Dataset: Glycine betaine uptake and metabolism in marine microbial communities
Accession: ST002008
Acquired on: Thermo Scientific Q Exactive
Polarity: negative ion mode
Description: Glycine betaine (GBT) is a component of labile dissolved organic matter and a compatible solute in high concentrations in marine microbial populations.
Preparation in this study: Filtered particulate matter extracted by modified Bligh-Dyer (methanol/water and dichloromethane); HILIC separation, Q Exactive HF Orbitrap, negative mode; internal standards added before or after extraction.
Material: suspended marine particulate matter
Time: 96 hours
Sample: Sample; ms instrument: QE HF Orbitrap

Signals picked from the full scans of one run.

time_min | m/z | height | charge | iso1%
8.40 | 109.0396 | 9.5e5 | - | -
8.41 | 92.9268 | 1.5e6 | - | -
8.43 | 134.8936 | 3.4e6 | - | -
8.43 | 61.0166 | 9.6e5 | - | -
8.46 | 94.9238 | 1.3e6 | - | -
8.46 | 61.0003 | 1.0e6 | - | -
8.57 | 60.9957 | 4.9e6 | - | -
8.57 | 132.8667 | 1.0e6 | - | -
8.64 | 132.8853 | 1.4e6 | - | -
8.65 | 92.9268 | 1.7e6 | - | -
8.72 | 153.0386 | 1.6e6 | 1 | 6
8.73 | 61.9870 | 1.6e6 | - | -
8.73 | 94.9238 | 1.1e6 | - | -
8.81 | 155.0010 | 1.3e6 | - | -
8.92 | 61.9870 | 1.9e6 | - | -
8.98 | 83.0238 | 1.4e6 | - | -
8.98 | 145.0510 | 9.8e5 | - | -
8.99 | 61.9870 | 1.9e6 | - | -
9.24 | 61.9870 | 2.1e6 | - | -
9.32 | 72.9418 | 1.1e6 | - | -
9.35 | 70.9448 | 1.4e6 | - | -
9.43 | 96.9686 | 1.2e7 | 1 | 1
9.50 | 130.8882 | 5.7e6 | 1 | 12
9.50 | 128.8911 | 4.8e6 | 1 | 12
9.51 | 83.0238 | 1.2e6 | - | -
9.53 | 134.8936 | 2.7e6 | - | -
9.53 | 94.9794 | 1.7e6 | - | -
9.53 | 170.8324 | 1.4e6 | - | -
9.53 | 155.9102 | 1.2e6 | 1 | 11
9.53 | 60.9828 | 1.0e6 | - | -
9.56 | 60.9832 | 1.0e6 | - | -
9.58 | 61.9870 | 2.5e6 | - | -
9.58 | 60.0079 | 1.7e6 | 1 | 10
9.58 | 61.0006 | 1.3e6 | - | -
9.62 | 61.0166 | 1.2e6 | - | -
9.64 | 109.0396 | 9.3e5 | - | -
9.65 | 107.0351 | 1.4e6 | - | -
9.65 | 132.0556 | 9.5e5 | - | -
9.67 | 60.9667 | 1.3e6 | - | -
9.69 | 60.9829 | 1.3e6 | - | -
9.70 | 106.0398 | 4.6e6 | - | -
9.72 | 60.0079 | 1.7e6 | - | -
9.72 | 167.0201 | 1.0e6 | - | -
9.73 | 94.9794 | 2.5e6 | - | -
9.75 | 135.0288 | 1.6e6 | - | -
9.81 | 61.0005 | 1.4e6 | - | -
9.83 | 60.9957 | 7.2e6 | - | -
9.83 | 94.9793 | 2.5e6 | - | -
9.85 | 60.0079 | 2.0e6 | - | -
9.85 | 116.9274 | 9.0e5 | - | -
9.90 | 115.0025 | 3.1e6 | - | -
9.90 | 253.0928 | 1.9e6 | 1 | 11
9.96 | 115.0025 | 3.1e6 | 1 | 6
9.99 | 94.9794 | 2.6e6 | - | -
10.02 | 107.0351 | 1.7e6 | - | -
10.05 | 60.9666 | 9.6e5 | - | -
10.10 | 107.0351 | 1.5e6 | - | -
10.16 | 60.9830 | 1.6e6 | - | -
10.18 | 245.0430 | 9.5e5 | - | -
10.24 | 61.0007 | 1.4e6 | - | -
10.27 | 60.9826 | 1.2e6 | - | -
10.34 | 124.0062 | 2.8e6 | - | -
10.36 | 60.9831 | 1.3e6 | - | -
10.42 | 106.0398 | 5.9e6 | - | -
10.44 | 128.0314 | 2.1e6 | - | -
10.47 | 248.9731 | 6.9e7 | 1 | 2
10.47 | 61.9870 | 3.5e6 | - | -
10.47 | 107.0351 | 3.0e6 | - | -
10.47 | 132.0556 | 1.6e6 | - | -
10.47 | 121.0508 | 1.4e6 | - | -
10.47 | 109.0395 | 1.1e6 | - | -
10.47 | 145.0509 | 1.0e6 | - | -
10.48 | 60.9666 | 9.0e5 | - | -
10.50 | 61.0167 | 9.0e5 | - | -
10.53 | 253.0928 | 2.0e6 | - | -
10.61 | 60.9665 | 1.0e6 | - | -
10.64 | 106.0399 | 4.1e6 | - | -
10.64 | 60.9829 | 1.6e6 | - | -
10.64 | 107.0351 | 1.4e6 | - | -
10.64 | 132.0556 | 8.8e5 | - | -
10.73 | 172.9571 | 4.7e6 | - | -
10.75 | 94.9794 | 1.4e7 | - | -
10.75 | 154.9464 | 1.8e6 | - | -
10.75 | 76.9687 | 1.2e6 | - | -
10.76 | 61.0009 | 1.4e6 | - | -
10.78 | 60.9666 | 9.7e5 | - | -
10.79 | 61.9870 | 2.3e6 | - | -
10.82 | 165.0184 | 9.4e6 | 1 | 8
10.84 | 121.0283 | 3.4e6 | 1 | 9
11.01 | 106.0399 | 5.1e6 | - | -
11.01 | 107.0351 | 1.5e6 | - | -
11.07 | 60.9830 | 1.5e6 | - | -
11.07 | 60.9667 | 1.0e6 | - | -
11.07 | 61.1145 | 8.6e5 | - | -
11.09 | 109.0395 | 1.3e6 | - | -
11.15 | 267.0722 | 3.3e6 | 1 | 10
11.16 | 60.9667 | 1.1e6 | - | -
11.27 | 60.9957 | 7.9e6 | - | -
11.29 | 60.9831 | 1.5e6 | - | -
11.37 | 60.0079 | 2.6e6 | - | -
11.40 | 61.1145 | 9.2e5 | - | -
11.46 | 145.0609 | 8.7e5 | - | -
11.49 | 60.9830 | 1.5e6 | - | -
11.60 | 60.9828 | 1.0e6 | - | -
11.65 | 106.0399 | 5.8e6 | 1 | 5
11.65 | 107.0351 | 2.0e6 | - | -
11.65 | 83.0238 | 1.8e6 | - | -
11.65 | 109.0395 | 1.7e6 | - | -
11.65 | 132.0556 | 1.2e6 | - | -
11.65 | 65.0133 | 9.4e5 | - | -
11.69 | 351.0411 | 1.5e6 | 1 | 12
11.81 | 61.0002 | 1.5e6 | - | -
11.87 | 353.1492 | 4.4e6 | - | -
11.87 | 146.0448 | 3.4e6 | 1 | 9
11.93 | 60.9829 | 1.5e6 | - | -
11.99 | 60.9836 | 1.2e6 | - | -
11.99 | 60.9666 | 1.1e6 | - | -
12.01 | 60.9671 | 8.8e5 | - | -
12.06 | 60.9828 | 1.6e6 | - | -
12.17 | 106.0399 | 6.3e6 | - | -
12.17 | 107.0351 | 2.3e6 | - | -
12.17 | 60.0079 | 2.0e6 | - | -
12.17 | 60.9829 | 1.5e6 | - | -
12.17 | 109.0396 | 1.4e6 | - | -
12.17 | 132.0556 | 1.2e6 | - | -
12.17 | 145.0509 | 1.0e6 | - | -
12.17 | 60.8695 | 8.7e5 | - | -
12.18 | 60.9667 | 1.3e6 | - | -
12.18 | 90.9701 | 1.3e6 | - | -
12.23 | 121.0433 | 5.2e6 | 1 | 5
12.25 | 60.0079 | 2.2e6 | - | -
12.25 | 117.0182 | 1.3e6 | - | -
12.31 | 60.9819 | 1.0e6 | - | -
12.33 | 61.0004 | 1.5e6 | - | -
12.38 | 60.9666 | 1.6e6 | - | -
12.38 | 61.0167 | 1.0e6 | - | -
12.41 | 60.9830 | 1.6e6 | - | -
12.41 | 80.9639 | 1.1e6 | - | -
12.41 | 61.0011 | 9.7e5 | - | -
12.42 | 60.0079 | 2.4e6 | - | -
12.57 | 61.0005 | 1.5e6 | - | -
12.57 | 60.9667 | 1.4e6 | - | -
12.57 | 74.9926 | 1.3e6 | - | -
12.58 | 106.0399 | 8.5e6 | 1 | 5
12.58 | 107.0351 | 2.7e6 | - | -
12.58 | 132.0556 | 1.7e6 | - | -
12.58 | 145.0509 | 1.1e6 | - | -
12.61 | 165.0185 | 3.4e6 | 1 | 9
12.61 | 60.8695 | 8.8e5 | - | -
12.67 | 60.9879 | 8.3e6 | - | -
12.72 | 61.0011 | 1.2e6 | - | -
12.74 | 353.1493 | 3.4e6 | - | -
12.78 | 133.0132 | 9.7e5 | - | -
12.80 | 62.9960 | 8.6e6 | - | -
12.83 | 106.0399 | 3.4e6 | - | -
12.85 | 60.9665 | 1.8e6 | - | -
12.85 | 61.0167 | 1.4e6 | - | -
12.91 | 60.9832 | 1.4e6 | - | -
12.92 | 60.0079 | 2.0e6 | - | -
13.02 | 61.0001 | 1.6e6 | - | -
13.05 | 60.9827 | 1.4e6 | - | -
13.07 | 106.0399 | 1.2e7 | 1 | 5
13.07 | 107.0351 | 4.4e6 | - | -
13.07 | 132.0556 | 2.6e6 | - | -
13.07 | 109.0396 | 2.5e6 | - | -
13.07 | 145.0509 | 1.8e6 | - | -
13.07 | 91.0289 | 1.5e6 | - | -
13.07 | 120.0555 | 1.0e6 | - | -
13.07 | 131.0352 | 1.0e6 | - | -
13.07 | 171.0667 | 9.7e5 | - | -
13.07 | 92.0241 | 9.5e5 | - | -
13.07 | 148.0506 | 8.9e5 | - | -
13.07 | 105.0446 | 8.7e5 | - | -
13.07 | 130.0400 | 8.4e5 | - | -
13.08 | 90.9701 | 1.4e6 | - | -
13.13 | 60.9831 | 1.4e6 | - | -
13.19 | 106.0399 | 1.0e7 | - | -
13.19 | 132.0556 | 2.4e6 | - | -
13.19 | 83.0238 | 1.8e6 | - | -
13.19 | 145.0509 | 1.6e6 | - | -
13.19 | 92.0242 | 9.7e5 | - | -
13.19 | 171.0668 | 9.7e5 | - | -
13.19 | 121.0508 | 8.8e5 | - | -
13.19 | 163.0616 | 8.8e5 | - | -
13.19 | 136.0506 | 8.5e5 | - | -
13.30 | 61.0006 | 1.6e6 | - | -
13.38 | 60.9832 | 1.6e6 | - | -
13.42 | 74.9925 | 1.2e6 | - | -
13.46 | 107.0351 | 3.1e6 | - | -
13.46 | 145.0509 | 1.5e6 | - | -
13.53 | 61.0019 | 9.2e5 | - | -
13.55 | 60.0079 | 2.4e6 | - | -
13.57 | 60.9828 | 1.3e6 | - | -
13.69 | 140.9763 | 7.7e6 | - | -
13.69 | 95.9830 | 4.3e6 | - | -
13.81 | 61.0006 | 1.6e6 | - | -
13.81 | 145.0509 | 8.9e5 | - | -
13.85 | 96.9588 | 8.9e8 | 1 | 0
13.85 | 194.9268 | 1.6e8 | 1 | 0
13.85 | 216.9089 | 3.9e6 | - | -
